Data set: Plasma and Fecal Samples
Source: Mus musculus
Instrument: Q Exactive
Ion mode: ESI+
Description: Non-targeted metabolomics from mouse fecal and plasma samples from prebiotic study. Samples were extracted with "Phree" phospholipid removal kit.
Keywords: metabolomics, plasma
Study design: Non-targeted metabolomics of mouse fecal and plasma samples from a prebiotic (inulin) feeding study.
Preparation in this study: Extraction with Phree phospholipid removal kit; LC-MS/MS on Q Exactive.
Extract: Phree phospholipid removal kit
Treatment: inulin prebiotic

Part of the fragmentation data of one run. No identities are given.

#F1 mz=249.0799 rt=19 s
**Major, over 20%** 118.087 / 129.015 / 147.025 / 161.052 / 189.047
**Moderate, 5 to 20%** 119.030 / 143.041 / 165.036 / 179.063 / 207.058
**Minor, up to 5%** 101.020 / 118.047 / 136.048 / 137.041

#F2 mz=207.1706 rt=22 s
**Major, over 20%** 132.102 / 147.025
**Moderate, 5 to 20%** 119.031 / 129.015 / 132.077 / 161.052 / 165.036 / 179.063 / 189.047
**Minor, up to 5%** 76.076 / 101.020 / 137.041 / 143.042

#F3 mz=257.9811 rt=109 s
**Major, over 20%** 125.936 / 194.019 / 257.981
**Moderate, 5 to 20%** 126.944 / 155.034 / 166.024
**Minor, up to 5%** 128.071 / 128.107 / 178.024 / 184.035 / 199.116 / 234.065

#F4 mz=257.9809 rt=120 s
**Major, over 20%** 125.936 / 166.024 / 194.019 / 257.981
**Moderate, 5 to 20%** 126.944 / 155.034 / 198.132 / 199.116
**Minor, up to 5%** 84.082 / 112.051 / 114.055 / 116.071 / 128.071 / 142.050 / 198.113 / 229.155 / 240.122 / 240.162

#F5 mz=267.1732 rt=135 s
**Major, over 20%** 137.060 / 179.070 / 250.144 / 267.174
**Moderate, 5 to 20%** 120.081 / 166.086 / 237.121
**Minor, up to 5%** 86.097 / 89.108 / 110.060 / 112.087 / 160.988 / 162.055 / 177.055 / 179.116 / 190.050 / 221.128 / 223.130 / 249.126

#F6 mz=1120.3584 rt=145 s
**Major, over 20%** 244.079 / 257.064 / 388.122 / 406.132 / 478.154 / 519.132 / 1120.355
**Moderate, 5 to 20%** 226.070 / 275.075 / 285.059 / 303.069 / 305.086 / 377.104 / 447.111 / 460.142 / 665.191
**Minor, up to 5%** 80.902 / 90.882 / 168.883 / 172.929 / 185.043 / 257.089 / 267.050 / 317.087 / 347.094 / 419.116 / 465.127 / 537.145 / 593.170 / 681.182 / 683.197 / 712.225 / 899.274 / 1084.320 / 1102.343

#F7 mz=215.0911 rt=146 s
**Major, over 20%** 109.065 / 123.081 / 137.060 / 151.076 / 155.071 / 155.107 / 179.071 / 215.090
**Moderate, 5 to 20%** 79.055 / 81.071 / 85.029 / 87.045 / 91.055 / 93.071 / 95.050 / 95.086 / 105.070 / 107.050 / 111.045 / 115.039 / 133.065 / 137.096 / 169.086 / 197.082
**Minor, up to 5%** 81.034 / 83.050 / 84.081 / 99.045 / 107.086 / 113.060 / 119.050 / 127.076 / 135.081 / 161.060 / 169.133 / 197.100

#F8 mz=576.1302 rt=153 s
**Major, over 20%** 192.033 / 210.044 / 236.023 / 254.034 / 327.102 / 397.071 / 415.081
**Moderate, 5 to 20%** 218.012 / 228.054 / 353.081
**Minor, up to 5%** 174.021 / 272.044 / 309.090 / 345.112 / 358.060 / 371.092

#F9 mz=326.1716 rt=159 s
**Major, over 20%** 150.055 / 326.170
**Moderate, 5 to 20%** 95.061 / 110.072 / 112.087 / 152.095 / 156.077 / 211.108 / 213.124 / 267.084 / 308.027 / 308.161 / 309.145
**Minor, up to 5%** 83.061 / 85.029 / 99.081 / 109.076 / 114.055 / 116.071 / 138.092 / 141.018 / 165.102 / 183.113 / 183.149 / 208.157 / 211.144 / 212.092 / 233.037 / 238.192 / 246.045 / 253.155 / 261.032 / 264.171 / 280.203 / 281.149 / 282.182

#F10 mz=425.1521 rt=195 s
**Major, over 20%** 199.022 / 203.116 / 217.032 / 231.111
**Moderate, 5 to 20%** 153.139 / 181.011 / 181.134 / 209.129 / 213.124 / 249.122
**Minor, up to 5%** 116.071 / 203.138 / 223.097 / 341.150 / 389.171

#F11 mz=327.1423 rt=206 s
**Major, over 20%** 309.131 / 327.142
**Moderate, 5 to 20%** 84.080 / 182.050 / 208.029
**Minor, up to 5%** 84.086 / 122.060 / 127.122 / 148.112 / 175.123 / 211.131 / 291.121

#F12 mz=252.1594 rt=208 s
**Major, over 20%** 145.028 / 177.055 / 188.143 / 216.138 / 234.149 / 252.158
**Moderate, 5 to 20%** 206.154
**Minor, up to 5%** 132.081 / 158.096 / 159.104 / 160.076 / 178.086
